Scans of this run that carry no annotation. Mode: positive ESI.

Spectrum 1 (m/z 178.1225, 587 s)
88.0216  1;
91.0543  11;
119.0491  44;
178.1225  100

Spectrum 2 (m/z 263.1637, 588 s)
95.0855  10;
105.0697  8;
107.0855  10;
119.0858  11;
147.1168  11;
161.0961  19;
175.1480  14;
203.1430  21;
207.1018  51;
263.1639  100

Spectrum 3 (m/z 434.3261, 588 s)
93.0700  2;
112.1121  100;
177.1274  3;
398.3055  4;
416.3161  24;
434.3268  69

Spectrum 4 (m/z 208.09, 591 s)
84.9598  5;
130.0650  4;
144.0807  2;
157.0887  48;
172.1120  100;
208.0887  36

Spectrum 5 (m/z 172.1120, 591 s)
89.0709  2;
109.1015  2;
117.0572  1;
130.0608  25;
131.0724  1;
144.0807  1;
148.9759  1;
157.0888  47;
172.1120  100

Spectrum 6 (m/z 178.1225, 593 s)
88.0218  1;
91.0542  13;
119.0492  42;
178.1226  100

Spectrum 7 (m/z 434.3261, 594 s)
93.0697  5;
112.1121  100;
177.1280  5;
398.3066  8;
416.3166  42;
434.3277  81

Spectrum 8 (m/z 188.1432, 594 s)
132.0808  21;
144.0807  2;
145.0887  3;
146.0964  18;
158.0964  3;
159.1041  3;
160.1121  5;
173.0833  3;
173.1201  2;
188.1433  100

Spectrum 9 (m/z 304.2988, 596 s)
91.0543  44;
212.2372  26;
304.2992  100

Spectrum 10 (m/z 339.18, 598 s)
81.0700  19;
95.0855  17;
109.1012  15;
119.0855  15;
121.1014  17;
133.1015  16;
145.1011  14;
303.2277  11;
336.8559  12;
339.1767  100

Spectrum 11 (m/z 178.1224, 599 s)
88.0217  1;
91.0542  12;
119.0492  43;
178.1226  100

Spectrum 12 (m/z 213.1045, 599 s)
120.0762  2;
129.0478  3;
145.0428  3;
156.0389  48;
157.0424  100;
195.1310  2;
213.1040  50

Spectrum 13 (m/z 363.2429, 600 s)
90.9766  4;
160.1121  31;
188.1069  33;
289.1696  3;
307.1798  100;
363.2441  47

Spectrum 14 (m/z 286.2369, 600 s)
81.0699  7;
95.0856  11;
109.1012  10;
121.1011  10;
135.1167  10;
152.1436  5;
191.1794  13;
208.2060  16;
209.1899  8;
254.2112  100

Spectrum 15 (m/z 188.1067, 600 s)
118.0651  11;
144.0808  2;
145.0886  10;
160.1122  100;
173.0836  2;
188.1066  10

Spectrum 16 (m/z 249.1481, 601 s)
105.0700  4;
119.0855  6;
133.1012  7;
147.1166  7;
149.0960  7;
161.0963  5;
175.1117  100;
189.1273  47;
217.1225  9;
249.1483  84

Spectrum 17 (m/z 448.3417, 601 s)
107.0854  4;
112.1120  100;
164.1428  3;
191.1426  3;
266.2122  3;
412.3202  12;
430.3315  55;
448.3421  94

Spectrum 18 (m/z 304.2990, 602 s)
91.0542  41;
212.2371  24;
304.2990  100

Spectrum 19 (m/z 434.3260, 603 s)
93.0698  3;
112.1121  100;
177.1276  3;
398.3058  4;
416.3158  25;
434.3265  67

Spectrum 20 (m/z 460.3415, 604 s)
98.0964  100;
112.1119  4;
119.0855  16;
210.1486  24;
228.1596  16;
373.1371  9;
391.1462  19;
424.3214  9;
442.3316  37;
460.3433  70

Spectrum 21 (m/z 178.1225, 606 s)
88.0216  1;
91.0543  13;
119.0492  42;
178.1225  100

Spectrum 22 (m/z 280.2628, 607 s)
81.0701  77;
83.0857  55;
95.0855  100;
97.1014  30;
109.1012  58;
121.1012  32;
133.1011  37;
245.2269  68;
263.2370  64;
280.2616  44

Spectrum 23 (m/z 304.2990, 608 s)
91.0542  38;
212.2373  25;
304.2992  100

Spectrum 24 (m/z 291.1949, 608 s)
85.1013  6;
89.0598  10;
151.0968  4;
231.1377  3;
233.1539  3;
249.1847  100;
291.1945  53

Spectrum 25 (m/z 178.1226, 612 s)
91.0543  13;
119.0492  43;
178.1226  100

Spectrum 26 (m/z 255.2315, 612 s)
81.0701  67;
83.0856  100;
93.0699  64;
95.0856  81;
97.1012  68;
107.0856  66;
121.1012  83;
135.1166  77;
149.1325  71;
219.2108  81

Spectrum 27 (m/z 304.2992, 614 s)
85.0650  2;
91.0543  43;
212.2372  24;
304.2993  100

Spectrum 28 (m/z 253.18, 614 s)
95.0855  37;
105.0699  35;
119.0856  52;
133.1012  33;
147.0804  46;
161.1325  87;
165.0910  62;
203.1433  47;
221.1538  72;
253.1792  100

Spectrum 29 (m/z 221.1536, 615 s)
81.0699  17;
105.0699  17;
107.0855  16;
119.0855  24;
133.1013  19;
147.1169  19;
161.1325  31;
165.0910  18;
203.1427  18;
221.1537  100

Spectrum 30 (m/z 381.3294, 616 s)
129.0478  12;
131.0269  2;
133.1011  1;
145.0428  16;
147.0217  1;
307.1512  6;
347.2873  2;
363.3192  7;
365.2997  4;
381.3297  100

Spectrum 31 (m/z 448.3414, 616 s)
90.9767  5;
95.0857  3;
107.0854  6;
107.9667  2;
112.1121  100;
158.9640  2;
412.3221  10;
430.3314  50;
448.3423  94

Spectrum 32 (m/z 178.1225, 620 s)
88.0217  1;
91.0543  13;
119.0492  43;
178.1227  100

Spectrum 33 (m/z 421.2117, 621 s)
300.1606  11;
315.1847  20;
345.1964  15;
347.1756  100;
361.1913  80;
362.1992  12;
375.2074  14;
377.2229  15;
389.1854  13;
421.2105  70

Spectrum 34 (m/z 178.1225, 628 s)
88.0218  1;
91.0542  11;
119.0491  40;
178.1225  100

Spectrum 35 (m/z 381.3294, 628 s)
95.0855  1;
109.1012  1;
113.0165  1;
129.0478  15;
131.0269  3;
145.0428  19;
347.2880  3;
363.3197  8;
365.2984  4;
381.3296  100

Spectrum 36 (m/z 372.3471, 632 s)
81.0701  29;
83.0857  37;
88.0758  64;
95.0856  26;
97.1014  51;
109.1012  31;
111.1168  21;
283.2631  100;
319.2993  20;
372.3468  48

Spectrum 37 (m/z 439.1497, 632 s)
160.1122  12;
188.1070  11;
357.1472  77;
371.1628  100

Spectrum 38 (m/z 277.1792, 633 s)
97.0648  6;
133.1008  5;
147.0806  7;
161.0961  39;
179.1068  7;
203.1431  78;
217.1588  18;
221.1174  35;
245.1531  7;
277.1794  100

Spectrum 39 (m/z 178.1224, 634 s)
88.0217  1;
91.0542  11;
119.0492  42;
178.1225  100

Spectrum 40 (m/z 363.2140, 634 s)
90.9767  100;
149.0233  6;
158.9642  54;
188.1437  2;
226.9518  14;
331.1877  15;
363.2138  92

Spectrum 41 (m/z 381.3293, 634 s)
95.0157  1;
113.0165  1;
129.0478  14;
131.0272  3;
145.0427  17;
147.0221  1;
347.2881  2;
363.3190  6;
365.2978  4;
381.3297  100

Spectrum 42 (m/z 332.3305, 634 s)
91.0543  42;
119.0856  5;
149.0596  4;
240.2687  24;
332.3308  100

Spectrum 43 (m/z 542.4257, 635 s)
85.1013  19;
87.0442  5;
89.0598  100;
117.0911  5;
133.0859  60;
177.1122  21;
243.2326  4;
371.2281  11;
447.3479  5;
525.4002  8

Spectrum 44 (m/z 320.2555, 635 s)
179.0742  1;
184.8890  19;
252.8773  3;
320.2564  100

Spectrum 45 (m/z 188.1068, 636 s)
118.0650  12;
145.0885  11;
160.1119  100;
188.1067  10

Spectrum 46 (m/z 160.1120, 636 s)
91.0542  1;
106.0649  1;
118.0651  14;
130.0651  2;
131.0730  3;
132.0809  2;
143.0854  1;
144.0809  4;
145.0887  25;
160.1122  100

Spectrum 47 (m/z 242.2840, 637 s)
85.1013  11;
93.0573  1;
172.1129  1;
181.1174  25;
242.2842  100

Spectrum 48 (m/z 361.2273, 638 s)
146.0964  2;
160.1122  75;
188.1069  100;
331.1801  3;
346.2003  8;
361.2278  56

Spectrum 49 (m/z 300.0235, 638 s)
131.0733  3;
158.0965  59;
173.1200  100;
185.8886  2;
300.0238  64

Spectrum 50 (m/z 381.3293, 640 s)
113.0165  1;
129.0478  15;
131.0274  2;
145.0428  17;
147.0219  1;
347.2872  2;
363.3194  7;
365.2988  3;
381.3297  100

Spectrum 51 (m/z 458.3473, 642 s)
85.1013  23;
89.0598  74;
121.0648  70;
133.0859  61;
165.0911  50;
209.1170  21;
247.2052  18;
291.2313  20;
315.1798  100;
441.3215  31

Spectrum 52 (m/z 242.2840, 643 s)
85.1012  12;
171.1039  1;
184.8886  1;
192.0575  1;
206.0732  14;
207.0806  1;
242.2842  100

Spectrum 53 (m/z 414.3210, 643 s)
85.1013  19;
89.0598  46;
121.0648  60;
133.0859  22;
165.0910  45;
177.1122  7;
209.1175  11;
271.1537  100;
373.1610  9;
397.2936  8

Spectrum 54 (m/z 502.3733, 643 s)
85.1013  22;
89.0598  100;
121.0648  54;
133.0859  72;
165.0911  42;
177.1123  19;
247.2054  24;
291.2315  44;
359.2070  54;
485.3464  33

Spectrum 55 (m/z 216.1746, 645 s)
157.0262  8;
160.1122  100;
188.1429  2;
216.1746  64

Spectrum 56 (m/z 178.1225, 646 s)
88.0217  1;
91.0543  12;
119.0492  44;
178.1225  100

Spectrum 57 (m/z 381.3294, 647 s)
113.0167  1;
129.0478  14;
131.0270  2;
145.0427  16;
147.0219  1;
347.2888  2;
363.3194  6;
365.2975  4;
381.3297  100

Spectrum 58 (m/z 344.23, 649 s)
89.0597  4;
133.0856  2;
313.1690  3;
314.1769  12;
329.2007  100

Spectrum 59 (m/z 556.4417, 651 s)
85.1013  17;
87.0442  10;
89.0598  100;
117.0910  6;
133.0859  57;
177.1122  20;
257.2477  7;
371.2278  7;
447.3454  5;
539.4152  11

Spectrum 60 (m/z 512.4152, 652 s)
85.1013  17;
89.0598  100;
117.0910  5;
133.0859  53;
177.1122  17;
257.2478  6;
301.2731  5;
327.2010  11;
447.3479  5;
495.3888  14

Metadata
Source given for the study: environmental samples
Instrument: Q Exactive
Sample: extract: PPL solid phase extraction; setting: coral reef; material: coral reef seawater dissolved organic matter
Project: Coral Reef DOM - HRAMP
